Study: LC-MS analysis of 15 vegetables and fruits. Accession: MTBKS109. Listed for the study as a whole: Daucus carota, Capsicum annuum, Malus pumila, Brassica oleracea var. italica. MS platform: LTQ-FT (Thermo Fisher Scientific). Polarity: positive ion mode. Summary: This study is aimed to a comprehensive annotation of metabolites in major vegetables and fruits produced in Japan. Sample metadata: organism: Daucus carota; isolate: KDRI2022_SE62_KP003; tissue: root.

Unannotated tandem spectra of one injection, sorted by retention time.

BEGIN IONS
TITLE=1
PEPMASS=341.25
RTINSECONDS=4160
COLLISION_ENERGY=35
136.87 214
161.04 52
174.95 149
311.10 245
323.14 999
END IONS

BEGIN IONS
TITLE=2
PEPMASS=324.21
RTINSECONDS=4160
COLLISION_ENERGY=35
268.10 999
278.22 53
306.15 50
END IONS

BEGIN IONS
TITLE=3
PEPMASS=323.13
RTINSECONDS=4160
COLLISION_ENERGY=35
137.00 493
160.93 937
198.99 909
259.05 86
263.14 216
291.07 999
292.07 181
295.18 477
305.06 272
308.10 111
END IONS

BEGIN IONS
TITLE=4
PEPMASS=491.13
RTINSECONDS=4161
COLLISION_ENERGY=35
245.13 307
267.09 251
300.98 256
321.13 283
353.16 999
403.08 266
445.08 222
449.15 381
472.37 665
473.24 631
END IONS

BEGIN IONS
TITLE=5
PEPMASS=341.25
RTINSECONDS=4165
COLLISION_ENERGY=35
137.01 146
160.93 51
175.05 116
311.08 136
323.18 999
END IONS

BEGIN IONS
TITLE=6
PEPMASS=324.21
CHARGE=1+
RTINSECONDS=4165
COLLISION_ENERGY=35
268.15 999
END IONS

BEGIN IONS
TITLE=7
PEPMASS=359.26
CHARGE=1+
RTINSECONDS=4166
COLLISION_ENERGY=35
243.03 45
251.27 42
284.98 46
323.28 159
341.15 999
END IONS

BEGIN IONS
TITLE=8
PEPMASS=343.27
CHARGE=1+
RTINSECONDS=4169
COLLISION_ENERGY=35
307.26 44
325.21 999
END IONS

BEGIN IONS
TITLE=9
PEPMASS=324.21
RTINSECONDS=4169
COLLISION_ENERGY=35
268.12 999
END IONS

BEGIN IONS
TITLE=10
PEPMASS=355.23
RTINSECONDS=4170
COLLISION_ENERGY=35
163.06 43
313.84 187
323.23 94
331.81 69
337.21 999
END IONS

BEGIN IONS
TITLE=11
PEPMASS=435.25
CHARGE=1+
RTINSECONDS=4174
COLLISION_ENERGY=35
263.37 158
333.34 103
337.38 905
361.23 104
371.16 186
372.08 97
377.03 88
390.24 65
398.78 94
416.93 999
END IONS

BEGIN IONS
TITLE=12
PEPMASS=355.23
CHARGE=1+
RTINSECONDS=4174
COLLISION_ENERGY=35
163.09 62
267.07 42
313.64 163
319.33 41
323.11 48
337.25 999
END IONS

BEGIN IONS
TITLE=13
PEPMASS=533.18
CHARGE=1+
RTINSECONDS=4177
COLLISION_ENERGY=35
395.17 999
END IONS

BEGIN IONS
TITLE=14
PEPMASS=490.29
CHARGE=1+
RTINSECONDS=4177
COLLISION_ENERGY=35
184.06 318
472.31 999
END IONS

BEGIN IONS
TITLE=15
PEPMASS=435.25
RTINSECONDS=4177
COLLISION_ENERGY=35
263.18 320
337.29 810
361.32 209
371.13 185
389.33 246
397.69 170
411.90 142
416.53 548
417.34 999
418.28 293
END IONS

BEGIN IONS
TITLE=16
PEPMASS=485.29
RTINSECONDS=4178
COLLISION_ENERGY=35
267.16 380
355.28 297
383.38 350
385.31 419
397.10 582
411.54 444
413.46 450
427.21 466
467.28 999
471.90 313
END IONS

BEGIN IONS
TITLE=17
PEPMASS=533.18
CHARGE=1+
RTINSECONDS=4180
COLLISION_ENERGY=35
162.99 63
395.16 999
END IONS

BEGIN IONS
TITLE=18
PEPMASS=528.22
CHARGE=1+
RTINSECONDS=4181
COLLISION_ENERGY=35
287.17 416
295.36 512
326.33 314
368.22 299
453.11 292
465.31 295
481.17 275
495.90 328
509.62 999
510.38 862
END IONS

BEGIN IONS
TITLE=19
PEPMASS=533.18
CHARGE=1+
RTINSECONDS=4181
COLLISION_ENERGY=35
162.93 63
324.11 40
395.22 406
396.10 999
516.37 44
END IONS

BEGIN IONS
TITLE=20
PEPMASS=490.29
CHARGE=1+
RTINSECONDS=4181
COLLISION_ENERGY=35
184.01 299
472.38 999
END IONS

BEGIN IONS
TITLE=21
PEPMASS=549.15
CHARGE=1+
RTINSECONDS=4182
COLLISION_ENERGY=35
160.99 51
163.03 131
249.07 46
411.11 999
503.38 40
530.29 78
531.11 67
534.69 47
END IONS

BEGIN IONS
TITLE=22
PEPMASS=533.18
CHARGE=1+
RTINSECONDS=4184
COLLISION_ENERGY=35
163.00 79
395.10 999
END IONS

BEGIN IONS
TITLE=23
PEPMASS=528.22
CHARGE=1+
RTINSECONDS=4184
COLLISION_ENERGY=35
277.64 215
286.19 168
315.12 172
347.65 499
453.43 273
455.65 314
465.41 457
468.32 474
509.34 394
510.26 999
END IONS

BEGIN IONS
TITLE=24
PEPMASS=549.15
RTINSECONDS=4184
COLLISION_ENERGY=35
162.92 57
249.09 62
322.95 76
411.02 999
531.19 172
END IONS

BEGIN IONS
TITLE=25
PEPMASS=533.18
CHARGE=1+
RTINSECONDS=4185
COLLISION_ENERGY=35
163.06 45
311.13 40
395.22 510
396.14 999
516.03 41
END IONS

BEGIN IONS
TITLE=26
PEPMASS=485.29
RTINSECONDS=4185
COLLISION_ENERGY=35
180.88 741
225.05 895
239.10 749
351.12 601
414.13 737
439.32 559
447.50 999
467.48 803
469.59 786
471.13 532
END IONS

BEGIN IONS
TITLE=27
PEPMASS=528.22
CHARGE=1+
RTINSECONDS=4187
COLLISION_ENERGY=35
340.85 839
364.08 479
396.19 503
426.01 575
440.63 843
447.41 843
463.86 901
496.76 556
510.41 999
511.30 907
END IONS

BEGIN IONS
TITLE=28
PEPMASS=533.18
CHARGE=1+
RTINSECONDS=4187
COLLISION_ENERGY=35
395.23 406
396.20 999
END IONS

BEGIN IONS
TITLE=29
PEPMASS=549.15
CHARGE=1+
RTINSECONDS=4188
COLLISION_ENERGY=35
161.04 52
163.04 62
249.15 74
411.14 999
531.19 115
END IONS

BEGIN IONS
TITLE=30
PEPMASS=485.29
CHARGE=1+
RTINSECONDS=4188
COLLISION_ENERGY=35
239.00 136
339.14 167
365.16 202
397.75 434
412.95 166
414.23 289
425.19 131
427.15 246
467.29 999
468.46 163
END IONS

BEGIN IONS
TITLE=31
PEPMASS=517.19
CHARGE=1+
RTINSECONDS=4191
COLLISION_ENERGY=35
176.94 46
291.08 260
323.08 999
349.33 49
379.05 65
409.35 42
444.05 42
459.38 48
487.19 95
499.03 213
END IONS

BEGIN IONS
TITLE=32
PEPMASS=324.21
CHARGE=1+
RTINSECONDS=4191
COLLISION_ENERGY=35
268.09 999
END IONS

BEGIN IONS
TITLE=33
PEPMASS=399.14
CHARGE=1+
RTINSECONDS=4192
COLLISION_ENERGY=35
255.06 71
283.40 98
297.18 78
311.26 62
321.13 80
353.21 60
363.29 66
380.30 361
381.19 999
398.90 97
END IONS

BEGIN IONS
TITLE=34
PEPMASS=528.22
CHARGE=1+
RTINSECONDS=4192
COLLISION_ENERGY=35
283.14 374
369.31 315
381.17 274
393.96 288
441.80 398
451.18 344
469.20 314
495.22 283
497.01 409
511.02 999
END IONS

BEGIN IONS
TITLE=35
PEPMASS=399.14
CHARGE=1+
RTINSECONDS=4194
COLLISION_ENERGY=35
251.08 49
283.15 57
321.15 119
324.99 43
339.13 92
380.48 303
381.12 999
382.11 43
END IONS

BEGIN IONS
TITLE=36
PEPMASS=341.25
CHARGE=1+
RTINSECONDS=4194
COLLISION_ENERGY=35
325.19 999
END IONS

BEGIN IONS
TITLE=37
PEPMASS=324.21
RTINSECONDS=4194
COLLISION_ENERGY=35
268.10 999
END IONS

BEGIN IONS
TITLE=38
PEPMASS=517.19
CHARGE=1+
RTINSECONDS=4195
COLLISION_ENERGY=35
160.98 40
177.00 76
287.09 60
291.19 369
323.11 999
385.20 45
487.21 130
498.92 237
END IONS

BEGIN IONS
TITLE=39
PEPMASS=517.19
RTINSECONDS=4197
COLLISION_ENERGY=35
176.92 129
291.12 469
323.11 999
335.33 46
344.43 53
481.55 41
487.29 410
498.50 69
499.21 119
END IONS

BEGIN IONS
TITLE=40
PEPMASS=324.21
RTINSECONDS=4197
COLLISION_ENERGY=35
268.11 999
END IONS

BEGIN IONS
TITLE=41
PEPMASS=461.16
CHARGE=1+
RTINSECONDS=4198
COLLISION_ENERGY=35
291.14 195
323.09 999
END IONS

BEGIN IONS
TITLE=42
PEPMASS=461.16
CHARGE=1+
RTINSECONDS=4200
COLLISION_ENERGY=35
291.07 232
323.18 999
END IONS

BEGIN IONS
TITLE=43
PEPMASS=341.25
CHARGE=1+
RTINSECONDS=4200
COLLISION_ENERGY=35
325.22 999
END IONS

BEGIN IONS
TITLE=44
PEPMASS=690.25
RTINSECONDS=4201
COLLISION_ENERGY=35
226.37 868
323.31 956
339.41 554
354.20 574
362.02 482
397.53 903
517.19 542
586.47 515
599.94 999
671.52 683
END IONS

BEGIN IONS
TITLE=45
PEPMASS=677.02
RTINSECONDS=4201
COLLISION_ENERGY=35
253.21 215
424.66 200
548.39 244
619.52 199
630.61 240
641.17 370
649.67 267
658.30 290
659.19 999
660.09 218
END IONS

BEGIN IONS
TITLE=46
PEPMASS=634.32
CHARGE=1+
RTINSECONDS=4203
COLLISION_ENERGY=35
209.09 105
295.17 133
313.07 307
359.16 745
385.24 197
402.13 162
461.09 100
488.20 87
505.23 999
559.42 163
END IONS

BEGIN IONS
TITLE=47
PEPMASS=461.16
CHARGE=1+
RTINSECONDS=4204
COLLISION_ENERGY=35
291.16 222
323.21 999
429.23 150
END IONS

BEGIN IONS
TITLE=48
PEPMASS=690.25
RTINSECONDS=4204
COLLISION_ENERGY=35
323.38 305
393.36 497
517.08 999
552.05 454
553.41 375
598.33 533
654.21 359
671.12 338
671.81 454
672.43 390
END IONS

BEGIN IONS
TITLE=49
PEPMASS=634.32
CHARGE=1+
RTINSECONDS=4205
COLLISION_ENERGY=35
210.05 114
313.00 192
314.18 100
359.16 281
360.19 653
386.29 126
403.20 266
505.20 230
506.25 999
560.33 219
END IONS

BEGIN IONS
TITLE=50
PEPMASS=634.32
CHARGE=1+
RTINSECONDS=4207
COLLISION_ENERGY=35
209.01 104
295.13 111
313.13 276
359.13 874
385.23 179
402.24 261
461.13 388
488.39 125
505.18 999
559.37 150
END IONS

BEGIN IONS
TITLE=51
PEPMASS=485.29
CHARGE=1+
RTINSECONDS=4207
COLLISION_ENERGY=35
239.16 172
295.31 294
353.33 489
355.16 219
391.74 151
425.11 251
439.34 162
450.48 151
458.13 153
467.08 999
END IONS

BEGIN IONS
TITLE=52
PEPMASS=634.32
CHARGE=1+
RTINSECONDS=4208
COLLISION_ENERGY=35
295.16 129
313.16 254
359.17 264
360.19 660
386.27 123
403.25 199
462.07 385
505.18 296
506.17 999
560.40 162
END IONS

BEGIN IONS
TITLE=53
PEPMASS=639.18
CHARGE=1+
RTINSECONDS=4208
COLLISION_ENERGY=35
291.03 43
501.10 999
END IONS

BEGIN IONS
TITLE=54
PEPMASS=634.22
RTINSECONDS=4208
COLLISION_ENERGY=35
209.11 84
295.03 118
313.09 264
359.20 739
385.32 200
402.25 200
461.14 408
488.31 146
505.24 999
559.31 178
END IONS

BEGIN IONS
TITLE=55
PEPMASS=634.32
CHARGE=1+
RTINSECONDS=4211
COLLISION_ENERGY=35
209.02 93
313.04 254
323.21 100
359.15 620
385.21 137
402.23 199
461.05 999
488.25 99
505.17 879
559.28 168
END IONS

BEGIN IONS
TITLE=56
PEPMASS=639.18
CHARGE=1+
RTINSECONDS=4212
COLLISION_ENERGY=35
501.09 999
END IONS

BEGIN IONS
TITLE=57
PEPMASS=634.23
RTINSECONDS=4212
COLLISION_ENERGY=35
295.15 89
313.08 237
323.04 161
359.16 758
385.30 138
402.20 249
461.01 999
488.26 155
505.31 906
559.29 147
END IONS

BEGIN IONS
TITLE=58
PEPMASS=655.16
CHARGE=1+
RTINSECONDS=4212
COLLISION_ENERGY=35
517.04 999
END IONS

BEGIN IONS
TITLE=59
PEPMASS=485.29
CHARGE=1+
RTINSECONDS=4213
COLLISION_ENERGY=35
223.00 436
279.13 407
311.48 354
331.11 711
356.33 756
411.29 687
425.15 860
427.37 739
466.48 891
467.26 999
END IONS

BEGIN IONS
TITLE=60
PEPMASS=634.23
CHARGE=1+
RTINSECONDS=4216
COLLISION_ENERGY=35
313.04 86
323.00 136
359.18 361
385.20 86
402.29 82
461.02 999
478.74 72
505.27 429
559.39 66
599.05 47
END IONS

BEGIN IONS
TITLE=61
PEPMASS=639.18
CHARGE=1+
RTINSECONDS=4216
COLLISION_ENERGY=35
501.09 999
END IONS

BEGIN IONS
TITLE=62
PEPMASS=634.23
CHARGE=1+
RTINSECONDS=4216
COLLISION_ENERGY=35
313.08 248
359.16 654
360.24 267
385.22 115
402.09 228
461.15 239
462.15 403
488.31 154
505.19 999
506.27 370
END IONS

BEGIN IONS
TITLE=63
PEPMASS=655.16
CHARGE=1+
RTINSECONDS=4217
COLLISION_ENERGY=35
517.03 999
END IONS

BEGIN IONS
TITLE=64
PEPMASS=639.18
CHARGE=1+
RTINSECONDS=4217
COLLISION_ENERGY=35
501.13 943
502.20 999
END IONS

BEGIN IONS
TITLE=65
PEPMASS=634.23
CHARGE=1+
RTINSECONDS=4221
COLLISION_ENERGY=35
313.09 75
324.00 128
359.18 341
360.17 176
385.19 59
461.28 257
462.08 999
488.86 61
505.14 458
506.19 214
END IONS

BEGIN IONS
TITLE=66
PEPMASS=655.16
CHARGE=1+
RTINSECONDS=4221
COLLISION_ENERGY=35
517.11 999
END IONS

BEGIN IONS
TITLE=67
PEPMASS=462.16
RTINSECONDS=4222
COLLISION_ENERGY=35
291.08 96
292.06 140
323.17 69
324.13 105
429.41 250
430.19 999
END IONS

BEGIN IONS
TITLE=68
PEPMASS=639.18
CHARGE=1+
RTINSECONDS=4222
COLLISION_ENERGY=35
501.10 851
502.13 999
END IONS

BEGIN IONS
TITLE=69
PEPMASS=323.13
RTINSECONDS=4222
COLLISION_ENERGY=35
161.00 143
177.01 112
199.10 65
291.08 999
295.13 147
305.01 68
END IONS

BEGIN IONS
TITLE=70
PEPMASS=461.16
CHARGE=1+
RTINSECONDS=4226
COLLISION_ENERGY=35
291.08 216
323.20 159
429.17 999
END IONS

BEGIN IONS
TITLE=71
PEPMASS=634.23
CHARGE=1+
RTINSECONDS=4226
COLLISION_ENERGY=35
313.10 104
323.30 101
324.12 153
359.15 174
360.21 113
461.15 586
462.06 999
479.76 113
505.14 238
506.23 100
END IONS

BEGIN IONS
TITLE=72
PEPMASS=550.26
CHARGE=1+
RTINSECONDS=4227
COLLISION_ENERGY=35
403.22 999
421.04 104
475.32 83
END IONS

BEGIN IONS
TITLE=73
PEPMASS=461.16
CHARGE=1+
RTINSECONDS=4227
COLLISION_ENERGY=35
291.07 108
292.16 137
323.07 74
324.14 111
429.40 243
430.17 999
END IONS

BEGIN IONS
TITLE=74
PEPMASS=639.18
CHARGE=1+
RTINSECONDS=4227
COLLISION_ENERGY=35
291.23 48
501.09 773
502.12 999
END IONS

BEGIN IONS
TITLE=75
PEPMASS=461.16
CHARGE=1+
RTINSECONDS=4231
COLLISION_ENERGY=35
291.09 191
323.12 176
429.18 999
END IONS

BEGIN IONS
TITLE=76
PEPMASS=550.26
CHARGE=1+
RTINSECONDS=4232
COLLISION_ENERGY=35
403.23 999
421.14 88
475.21 75
END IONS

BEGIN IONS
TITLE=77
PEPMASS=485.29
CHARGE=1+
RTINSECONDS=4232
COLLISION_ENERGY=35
218.76 285
308.96 286
327.40 294
335.32 301
367.12 395
397.17 311
421.32 264
425.06 665
453.01 373
467.13 999
END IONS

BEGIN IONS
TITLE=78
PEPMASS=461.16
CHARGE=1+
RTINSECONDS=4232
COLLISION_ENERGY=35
291.14 76
292.11 140
323.13 65
324.13 139
429.18 80
430.18 999
END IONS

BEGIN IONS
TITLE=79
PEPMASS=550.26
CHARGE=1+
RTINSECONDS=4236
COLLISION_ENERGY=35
403.21 999
421.03 95
475.23 85
END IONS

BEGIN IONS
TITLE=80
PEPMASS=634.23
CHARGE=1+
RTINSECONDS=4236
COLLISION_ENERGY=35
323.14 104
460.98 999
505.27 48
599.08 59
END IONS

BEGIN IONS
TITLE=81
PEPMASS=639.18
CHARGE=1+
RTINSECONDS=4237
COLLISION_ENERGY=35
291.20 62
339.13 50
501.16 999
620.85 67
END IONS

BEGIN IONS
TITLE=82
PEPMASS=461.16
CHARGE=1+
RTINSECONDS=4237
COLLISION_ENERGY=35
291.18 221
323.19 263
429.18 999
END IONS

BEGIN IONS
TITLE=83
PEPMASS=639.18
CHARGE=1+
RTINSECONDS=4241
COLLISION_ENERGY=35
291.08 54
323.13 41
339.13 52
501.10 999
END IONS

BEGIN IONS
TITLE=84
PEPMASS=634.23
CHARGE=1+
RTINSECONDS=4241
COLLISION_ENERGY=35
199.07 43
295.28 47
323.25 83
359.15 56
429.26 47
460.92 999
505.07 50
559.21 51
573.74 44
616.39 124
END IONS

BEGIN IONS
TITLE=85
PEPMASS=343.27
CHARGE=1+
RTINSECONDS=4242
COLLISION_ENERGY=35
307.20 56
325.23 999
END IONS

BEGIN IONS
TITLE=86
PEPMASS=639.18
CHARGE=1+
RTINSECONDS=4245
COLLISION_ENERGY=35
291.10 53
323.10 44
501.19 999
END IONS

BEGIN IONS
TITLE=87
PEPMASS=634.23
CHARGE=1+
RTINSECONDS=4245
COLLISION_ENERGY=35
235.28 41
359.39 101
461.00 999
479.14 40
505.09 53
574.68 62
598.61 45
END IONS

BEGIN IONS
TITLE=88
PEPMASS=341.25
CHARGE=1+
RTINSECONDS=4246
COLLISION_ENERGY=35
307.31 42
325.24 999
END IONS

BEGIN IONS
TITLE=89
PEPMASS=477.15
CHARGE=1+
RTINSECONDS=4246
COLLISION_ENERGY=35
255.21 96
321.19 194
327.08 61
339.11 999
387.18 56
403.02 110
419.20 87
431.28 108
459.22 120
467.75 70
END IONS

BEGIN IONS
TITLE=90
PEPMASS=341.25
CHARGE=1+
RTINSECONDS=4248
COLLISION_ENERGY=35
325.22 999
END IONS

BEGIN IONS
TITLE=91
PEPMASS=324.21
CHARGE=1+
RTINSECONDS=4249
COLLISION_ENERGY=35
268.13 999
END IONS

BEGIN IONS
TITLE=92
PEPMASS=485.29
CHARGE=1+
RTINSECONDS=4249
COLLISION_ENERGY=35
313.10 147
351.22 141
367.26 138
379.88 137
423.12 161
425.55 243
426.29 199
430.05 247
444.35 307
468.33 999
END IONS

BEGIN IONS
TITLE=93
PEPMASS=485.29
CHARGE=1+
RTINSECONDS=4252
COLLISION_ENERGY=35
201.95 154
281.16 179
313.21 432
337.34 259
379.92 285
383.38 213
425.36 189
441.19 388
457.43 157
467.42 999
END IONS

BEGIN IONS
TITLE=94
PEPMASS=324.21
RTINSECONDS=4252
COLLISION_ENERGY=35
268.12 999
END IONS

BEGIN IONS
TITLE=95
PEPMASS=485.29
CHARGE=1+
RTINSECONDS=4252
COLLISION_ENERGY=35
153.12 719
169.16 699
296.31 577
318.72 811
332.87 564
362.13 602
426.94 647
450.20 970
468.18 636
485.08 999
END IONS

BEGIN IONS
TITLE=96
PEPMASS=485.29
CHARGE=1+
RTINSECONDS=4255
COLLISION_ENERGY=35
287.20 305
312.22 495
313.23 598
337.33 550
353.36 289
393.19 352
427.24 589
449.37 999
457.42 453
467.06 432
END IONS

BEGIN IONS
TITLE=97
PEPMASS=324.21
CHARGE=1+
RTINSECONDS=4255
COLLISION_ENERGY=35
268.12 999
END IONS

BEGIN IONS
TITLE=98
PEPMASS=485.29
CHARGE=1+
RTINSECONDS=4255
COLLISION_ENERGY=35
308.09 319
348.31 487
351.01 339
363.59 363
380.80 754
405.19 888
411.74 418
450.25 393
451.27 573
469.03 999
END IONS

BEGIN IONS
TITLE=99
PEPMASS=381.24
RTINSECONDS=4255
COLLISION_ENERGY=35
323.09 60
335.28 67
363.22 999
364.38 57
END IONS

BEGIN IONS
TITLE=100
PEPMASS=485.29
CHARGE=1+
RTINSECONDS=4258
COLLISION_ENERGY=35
298.77 164
313.46 235
321.26 258
325.19 379
351.24 321
387.41 158
393.10 186
449.35 303
467.27 999
473.12 201
END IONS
